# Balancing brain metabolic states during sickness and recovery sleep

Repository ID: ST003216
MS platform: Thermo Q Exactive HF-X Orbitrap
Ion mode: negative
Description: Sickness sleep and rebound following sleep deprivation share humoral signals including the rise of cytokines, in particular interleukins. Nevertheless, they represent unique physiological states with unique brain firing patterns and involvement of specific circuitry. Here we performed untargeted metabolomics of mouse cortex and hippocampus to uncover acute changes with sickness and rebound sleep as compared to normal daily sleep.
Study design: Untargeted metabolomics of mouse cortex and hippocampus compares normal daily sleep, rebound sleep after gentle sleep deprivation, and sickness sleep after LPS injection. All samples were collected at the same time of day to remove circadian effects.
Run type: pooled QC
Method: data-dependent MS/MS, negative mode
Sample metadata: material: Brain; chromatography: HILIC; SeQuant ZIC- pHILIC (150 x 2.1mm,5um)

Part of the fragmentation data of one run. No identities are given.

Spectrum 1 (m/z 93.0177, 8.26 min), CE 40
peak_mz: 74.9907 76.9876 73.0115 65.0394
Intensity: 100.0 66.4 39.6 25.5

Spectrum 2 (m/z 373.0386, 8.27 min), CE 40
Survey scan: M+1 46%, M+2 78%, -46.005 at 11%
peak_mz: 175.0246 115.0035 87.0086 71.0139 59.0136 373.0368 198.9541 116.9284 304.2920 83.0141
Intensity: 100.0 49.1 23.1 13.5 9.8 5.7 3.5 3.1 2.4 2.2

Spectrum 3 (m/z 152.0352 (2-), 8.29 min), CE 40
peak_mz: 152.0347 122.0374 137.0201 80.9649 90.9234 74.0243 135.0313 108.9336 157.9316 65.1215 92.0215 78.9588 67.4412
Intensity: 100.0 28.1 5.7 2.5 1.9 1.7 1.6 1.6 1.4 1.4 1.4 1.3 1.1

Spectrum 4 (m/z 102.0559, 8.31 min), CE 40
peak_mz: 102.0559 73.0294 59.0136 84.0455
Intensity: 100.0 47.2 7.2 5.1

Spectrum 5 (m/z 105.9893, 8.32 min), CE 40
peak_mz: 59.9963 78.9590 105.9891
Intensity: 100.0 45.0 13.2

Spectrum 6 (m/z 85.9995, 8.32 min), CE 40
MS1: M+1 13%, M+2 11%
peak_mz: 85.9996 72.1310 59.8568 58.1921 60.9821
Intensity: 100.0 1.9 1.6 1.4 1.3

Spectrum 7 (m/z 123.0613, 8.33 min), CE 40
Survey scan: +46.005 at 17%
peak_mz: 79.9573 77.0285 78.9590 75.0127 95.0141 106.9810 80.9650 64.9702
Intensity: 100.0 35.4 27.8 16.6 5.4 4.2 3.0 2.3

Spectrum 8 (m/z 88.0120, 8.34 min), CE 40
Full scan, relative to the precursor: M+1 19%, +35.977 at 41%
peak_mz: 88.0120 60.0172
Intensity: 100.0 8.2

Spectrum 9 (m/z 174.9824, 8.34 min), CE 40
peak_mz: 156.9459
Intensity: 100.0

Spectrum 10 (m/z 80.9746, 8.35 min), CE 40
peak_mz: 78.9590 80.9746 62.9640
Intensity: 100.0 99.4 6.7

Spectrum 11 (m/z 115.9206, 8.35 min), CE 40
peak_mz: 99.9257 115.9207 88.0120 87.0086
Intensity: 100.0 65.2 8.3 3.1

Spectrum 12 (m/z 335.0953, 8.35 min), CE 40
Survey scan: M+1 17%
peak_mz: 124.0072 79.9572
Intensity: 100.0 8.6

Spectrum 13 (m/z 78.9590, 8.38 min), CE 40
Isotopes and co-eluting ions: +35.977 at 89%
peak_mz: 78.9590 78.9189
Intensity: 100.0 4.0

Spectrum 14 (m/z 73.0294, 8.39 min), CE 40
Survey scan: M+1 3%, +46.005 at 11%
peak_mz: 73.0295 71.0138
Intensity: 100.0 1.2

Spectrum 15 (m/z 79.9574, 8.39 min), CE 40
peak_mz: 79.9574 61.9883
Intensity: 100.0 2.1

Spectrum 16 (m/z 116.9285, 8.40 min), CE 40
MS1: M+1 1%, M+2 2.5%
peak_mz: 74.0247 100.9258 72.0091
Intensity: 100.0 42.9 41.5

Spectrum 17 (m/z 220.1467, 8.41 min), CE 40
peak_mz: 220.1472 205.1234 148.0532 205.1447 55.0363 55.0443 134.0697 203.8174 53.9200 70.9491 50.9823
Intensity: 100.0 29.2 8.0 2.0 1.4 1.4 1.1 1.0 0.9 0.9 0.8

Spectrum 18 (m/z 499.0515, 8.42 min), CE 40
peak_mz: 124.0073 249.0219 234.9921 304.2744 216.9817 426.9027 142.9769
Intensity: 100.0 22.6 6.0 5.1 4.2 2.8 2.6

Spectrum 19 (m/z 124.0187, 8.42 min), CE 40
peak_mz: 79.9573 106.9807
Intensity: 100.0 3.3

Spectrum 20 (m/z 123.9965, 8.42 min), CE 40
peak_mz: 79.9573 106.9807
Intensity: 100.0 3.1

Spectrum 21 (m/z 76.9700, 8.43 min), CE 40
peak_mz: 76.9700 59.9670 59.9850
Intensity: 100.0 1.9 1.5

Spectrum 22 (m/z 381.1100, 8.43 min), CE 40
peak_mz: 124.0072 79.9572
Intensity: 100.0 11.0

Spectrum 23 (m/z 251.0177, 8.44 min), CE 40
peak_mz: 124.0073 126.0029 79.9573 81.9531 231.9067 85.0293 247.7657 147.0716 179.0553 177.1076
Intensity: 100.0 91.6 9.8 7.1 4.8 2.6 2.5 2.5 2.4 2.2

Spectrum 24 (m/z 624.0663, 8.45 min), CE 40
peak_mz: 124.0073 249.0220 525.8737 230.8645 64.9482
Intensity: 100.0 35.1 4.6 4.1 3.9

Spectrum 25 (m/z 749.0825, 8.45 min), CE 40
peak_mz: 124.0072 249.0220 374.0360
Intensity: 100.0 36.9 5.6

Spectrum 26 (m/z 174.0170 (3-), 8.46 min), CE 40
peak_mz: 115.0036 87.0087 71.0138 59.0136 88.0403 156.9464 130.0509 174.0164 58.0297 114.0197 78.9590 85.0293
Intensity: 100.0 57.2 30.3 26.9 13.7 7.0 4.1 3.8 3.4 2.6 2.4 2.1

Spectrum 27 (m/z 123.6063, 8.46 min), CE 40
peak_mz: 79.9573 106.9809 64.9701
Intensity: 100.0 3.2 2.3

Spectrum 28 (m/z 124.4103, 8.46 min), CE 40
peak_mz: 79.9573 80.9566
Intensity: 100.0 2.4

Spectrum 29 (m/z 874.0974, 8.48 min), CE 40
peak_mz: 124.0073 249.0222 499.0510 374.0372
Intensity: 100.0 27.4 10.6 6.0

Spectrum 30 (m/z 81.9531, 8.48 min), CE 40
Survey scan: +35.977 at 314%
peak_mz: 81.9531 57.6852 69.0341
Intensity: 100.0 2.8 2.4
